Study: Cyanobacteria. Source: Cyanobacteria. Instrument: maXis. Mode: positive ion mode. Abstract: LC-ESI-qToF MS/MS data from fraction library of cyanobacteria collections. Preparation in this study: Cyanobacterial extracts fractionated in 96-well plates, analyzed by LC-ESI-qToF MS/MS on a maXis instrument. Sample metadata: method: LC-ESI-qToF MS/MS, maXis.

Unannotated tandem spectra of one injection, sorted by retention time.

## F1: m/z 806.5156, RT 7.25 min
387.247:10 388.253:4 442.256:100 443.258:22 444.261:4

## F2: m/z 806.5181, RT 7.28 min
291.199:2 387.248:10 388.256:3 389.254:4 442.254:100 442.321:2 443.258:27 444.261:10 446.261:2

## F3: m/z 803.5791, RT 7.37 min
263.126:5 281.112:6 385.293:6 387.251:100 388.252:26 389.261:9 390.236:6 431.242:5 437.302:5 439.316:26 442.253:32 443.254:11 446.282:6 469.331:7

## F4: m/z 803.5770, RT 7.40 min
177.090:12 194.142:11 259.112:10 387.248:100 388.251:12 389.259:14 425.250:10 439.314:13 442.254:60 443.247:33 455.065:10 466.537:11 701.948:11 715.231:11

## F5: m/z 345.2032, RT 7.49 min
105.062:9 171.110:9 173.126:9 189.087:9 191.101:9 191.140:9 243.095:9 268.161:10 277.182:9 283.219:9 302.212:9 312.928:10 343.280:9 345.205:100

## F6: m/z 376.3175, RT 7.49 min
122.094:7 187.143:7 206.191:7 227.126:8 236.129:7 290.932:7 296.811:7 299.130:7 303.261:7 310.219:7 315.160:7 355.216:7 374.222:14 376.318:100

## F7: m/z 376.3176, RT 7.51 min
145.063:4 179.145:5 215.070:4 255.138:5 271.131:4 301.237:4 307.089:4 315.189:4 335.243:4 347.211:4 350.963:4 351.934:4 356.233:6 376.319:100

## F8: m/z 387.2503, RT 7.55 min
111.078:2 148.124:2 207.100:2 244.210:2 263.125:3 286.154:2 317.206:2 333.162:3 341.172:5 352.875:2 370.316:3 385.184:2 385.234:3 387.250:100

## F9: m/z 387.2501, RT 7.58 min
177.087:4 186.137:4 197.138:4 254.131:4 280.152:3 307.905:4 341.176:8 346.180:4 359.191:5 360.191:8 385.230:8 385.261:5 385.286:4 387.251:100

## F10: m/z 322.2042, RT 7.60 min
133.101:37 147.115:29 150.138:39 178.034:34 210.110:35 227.120:38 257.218:34 257.275:32 299.130:29 302.889:29 303.233:44 308.212:32 320.158:35 322.200:100

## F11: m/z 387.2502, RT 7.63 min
215.095:6 221.092:5 244.966:5 270.037:6 278.140:5 279.183:5 309.247:5 341.176:8 359.189:10 360.185:9 368.175:5 369.230:5 385.222:9 387.247:100

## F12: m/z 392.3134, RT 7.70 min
164.104:8 178.115:10 220.166:9 221.174:29 236.162:13 250.176:8 264.191:7 290.208:8 347.198:8 374.305:15 375.310:10 389.264:22 390.271:10 392.313:100

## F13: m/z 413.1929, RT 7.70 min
133.103:8 198.021:9 209.021:9 294.124:9 337.239:8 347.193:26 347.251:8 348.190:7 367.217:9 367.259:8 373.188:9 394.172:8 411.298:9 413.192:100

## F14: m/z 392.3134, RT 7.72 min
164.102:4 178.118:5 206.146:5 220.165:9 221.173:48 222.180:8 236.161:10 238.174:5 250.177:10 347.196:4 374.303:22 375.305:7 389.263:7 392.312:100

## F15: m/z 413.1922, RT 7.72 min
109.101:9 129.066:8 155.100:9 159.082:7 172.119:7 217.109:7 220.128:7 237.185:7 265.073:7 337.243:7 342.196:9 370.341:8 371.161:7 413.192:100

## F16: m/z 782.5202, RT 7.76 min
262.176:14 293.186:4 391.241:10 392.249:6 392.309:33 393.312:5 410.321:3 413.192:100 414.194:22 414.248:3 415.199:6 419.250:3 454.326:3 733.827:3

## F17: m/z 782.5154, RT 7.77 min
187.102:6 209.081:7 262.177:30 267.095:6 365.157:6 391.243:26 392.247:8 392.308:25 393.318:8 413.192:100 414.193:35 416.286:8 539.257:9 568.167:7

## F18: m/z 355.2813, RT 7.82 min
100.997:9 133.065:9 133.099:12 142.153:10 173.134:14 190.994:10 209.174:9 259.015:9 269.028:10 293.184:12 336.743:12 353.242:10 353.303:19 355.283:100

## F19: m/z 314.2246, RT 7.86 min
100.069:7 161.099:5 272.288:5 276.063:7 277.146:8 285.283:8 312.174:6 312.221:18 312.272:4 314.224:100

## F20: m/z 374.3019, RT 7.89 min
162.967:6 197.124:6 205.032:6 231.055:5 266.913:5 271.148:6 318.679:6 359.898:6 361.217:6 364.652:6 366.223:5 371.167:5 372.283:6 374.301:100

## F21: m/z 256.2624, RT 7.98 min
111.116:3 133.102:3 147.016:3 151.160:4 158.926:4 179.087:4 192.888:3 196.074:3 197.101:3 203.104:4 214.924:3 225.166:3 231.939:4 256.263:100

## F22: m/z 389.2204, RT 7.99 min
95.082:7 108.076:6 149.029:8 155.006:6 221.178:8 233.053:8 262.181:10 263.190:7 342.690:7 347.235:8 353.243:25 381.178:7 387.245:15 389.222:100

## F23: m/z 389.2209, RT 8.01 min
178.116:6 187.148:5 213.063:5 236.162:4 266.084:5 341.246:6 342.229:4 349.227:5 353.242:21 353.283:5 354.244:6 374.313:5 387.239:5 389.219:100

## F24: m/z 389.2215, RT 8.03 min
123.044:2 144.986:2 167.142:2 191.136:2 221.172:2 247.189:2 260.112:2 276.039:2 330.330:2 353.242:32 354.245:6 356.160:2 387.250:4 389.220:100

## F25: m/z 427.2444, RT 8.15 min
167.104:5 185.143:5 189.015:7 220.932:5 226.945:6 237.225:5 288.923:7 290.090:6 301.143:7 315.118:5 357.244:5 367.237:5 424.774:5 427.244:100

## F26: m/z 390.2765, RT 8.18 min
108.076:5 131.082:6 133.097:6 143.085:6 171.110:5 173.132:47 179.144:7 185.128:17 255.212:6 262.178:6 307.121:6 347.246:8 356.361:6 390.281:100

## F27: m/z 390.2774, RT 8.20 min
111.112:5 131.086:5 148.985:5 173.131:26 185.133:7 186.134:5 218.166:5 221.169:5 336.335:5 337.331:5 342.167:5 347.243:6 388.716:5 390.278:100

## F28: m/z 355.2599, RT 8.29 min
123.116:7 145.108:7 194.134:8 260.012:7 275.190:8 288.925:8 289.866:6 313.289:7 324.937:6 331.299:13 335.859:7 338.336:10 353.271:9 355.259:100

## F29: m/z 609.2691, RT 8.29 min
257.106:14 292.907:11 436.316:13 447.782:12 476.220:19 488.231:10 503.240:18 521.209:13 536.229:10 559.234:13 560.289:12 592.263:11 592.305:11 609.268:100

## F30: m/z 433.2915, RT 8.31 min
105.072:3 226.949:5 246.127:3 251.173:3 311.159:3 319.152:3 347.217:17 348.224:4 375.870:3 393.291:4 415.279:15 430.260:5 431.266:5 433.291:100
